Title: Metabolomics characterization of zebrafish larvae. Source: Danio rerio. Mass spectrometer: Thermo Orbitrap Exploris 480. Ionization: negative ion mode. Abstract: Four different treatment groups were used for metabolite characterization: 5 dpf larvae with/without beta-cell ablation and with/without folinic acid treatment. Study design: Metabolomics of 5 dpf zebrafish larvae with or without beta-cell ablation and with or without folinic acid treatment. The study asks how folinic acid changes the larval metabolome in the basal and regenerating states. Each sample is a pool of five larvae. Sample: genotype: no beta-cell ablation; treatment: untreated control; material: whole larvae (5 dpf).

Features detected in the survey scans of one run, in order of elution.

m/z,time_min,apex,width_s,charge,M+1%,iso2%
263.023,2.38,2.1e5,5,-,-,-
444.276,2.38,2.0e5,7,1,28,-
249.088,2.38,1.8e5,5,-,-,-
336.149,2.38,1.7e5,7,-,-,-
364.180,2.38,1.6e5,7,-,-,-
418.261,2.38,1.2e5,5,-,-,-
186.544,2.38,1.0e5,5,-,-,-
401.218,2.38,9.9e4,9,-,-,-
323.022,2.38,8.3e4,6,-,-,-
252.088,2.38,8.0e4,5,-,-,-
720.469,2.38,7.6e4,5,-,-,-
268.155,2.38,7.4e4,7,-,-,-
158.994,2.38,6.8e4,7,-,-,-
242.148,2.38,6.6e4,9,-,-,-
215.129,2.38,6.3e4,5,-,-,-
237.113,2.38,5.9e4,5,-,-,-
228.160,2.38,5.9e4,4,-,-,-
299.150,2.38,5.9e4,6,-,-,-
162.056,2.38,5.8e4,5,-,-,-
301.166,2.38,5.8e4,6,-,-,-
395.244,2.38,5.7e4,3,-,-,-
171.066,2.38,5.7e4,9,-,-,-
241.039,2.39,4.0e5,5,-,-,-
255.160,2.39,3.6e5,7,1,15,-
285.207,2.39,3.1e5,8,1,20,-
187.134,2.39,2.2e5,5,-,-,-
224.027,2.39,2.0e5,5,-,-,-
225.062,2.39,1.4e5,3,-,-,-
307.264,2.39,1.3e5,16,-,-,-
208.047,2.39,1.2e5,5,-,-,-
784.633,2.39,1.1e5,7,-,-,-
225.008,2.39,1.0e5,6,-,-,-
173.025,2.39,9.1e4,4,-,-,-
249.023,2.39,8.6e4,6,-,-,-
287.045,2.39,8.0e4,3,-,-,-
156.060,2.39,8.0e4,3,-,-,-
253.108,2.39,8.0e4,5,-,-,-
357.228,2.39,7.9e4,4,-,-,-
211.046,2.39,7.4e4,5,-,-,-
374.164,2.39,7.1e4,3,-,-,-
285.134,2.39,6.3e4,14,-,-,-
196.910,2.39,6.0e4,3,-,-,-
783.629,2.39,5.8e4,6,-,-,-
135.045,2.39,5.6e4,5,-,-,-
139.897,2.39,5.5e4,10,-,-,-
504.211,2.39,5.4e4,5,-,-,-
235.043,2.39,5.2e4,3,-,-,-
146.908,2.40,2.4e5,5,-,-,-
397.187,2.40,1.2e5,5,-,-,-
178.051,2.40,1.1e5,7,-,-,-
380.032,2.40,1.1e5,5,-,-,-
148.907,2.40,1.1e5,4,-,-,-
400.144,2.40,1.0e5,6,-,-,-
152.043,2.40,7.3e4,7,-,-,-
169.048,2.40,5.1e4,4,-,-,-
144.045,2.42,3.8e5,6,-,-,-
164.035,2.42,1.9e5,4,-,-,-
210.552,2.42,5.1e4,3,-,-,-
294.138,2.43,4.6e5,6,1,10,-
299.027,2.43,4.5e5,6,1,20,15
417.228,2.43,3.9e5,6,1,33,-
253.075,2.43,8.7e4,5,-,-,-
240.045,2.43,7.4e4,5,-,-,-
182.119,2.43,6.1e4,5,-,-,-
162.982,2.43,6.0e4,22,-,-,-
160.038,2.43,5.8e4,16,-,-,-
438.198,2.43,5.3e4,5,-,-,-
318.022,2.44,3.1e5,5,-,-,-
269.249,2.44,2.9e5,19,-,-,-
150.002,2.44,2.5e5,5,-,-,-
306.138,2.44,2.4e5,7,-,-,-
503.208,2.44,2.0e5,6,-,-,-
354.058,2.44,1.2e5,5,-,-,-
830.498,2.44,1.1e5,8,1,51,-
561.380,2.44,1.0e5,4,-,-,-
444.081,2.44,9.1e4,4,-,-,-
378.195,2.44,8.8e4,8,-,-,-
318.175,2.44,8.7e4,6,-,-,-
229.181,2.44,8.5e4,7,-,-,-
387.203,2.44,8.2e4,9,-,-,-
678.296,2.44,7.7e4,6,-,-,-
745.503,2.44,7.6e4,11,-,-,-
223.076,2.44,7.2e4,4,-,-,-
243.124,2.44,6.3e4,12,-,-,-
209.082,2.44,5.8e4,3,-,-,-
308.154,2.45,5.6e5,7,1,17,-
118.049,2.45,5.3e5,3,-,-,-
375.203,2.45,5.0e5,6,1,20,-
146.025,2.45,3.6e5,5,-,-,-
154.991,2.45,3.2e5,4,-,-,-
231.008,2.45,2.1e5,5,-,-,-
422.076,2.45,1.8e5,5,-,-,-
156.987,2.45,1.3e5,3,-,-,-
334.133,2.45,9.8e4,14,-,-,-
333.207,2.45,5.5e4,14,-,-,-
304.123,2.45,5.2e4,4,-,-,-
281.060,2.46,2.0e5,5,-,-,-
279.042,2.46,1.5e5,5,-,-,-
201.113,2.46,1.1e5,7,-,-,-
771.518,2.46,1.1e5,5,-,-,-
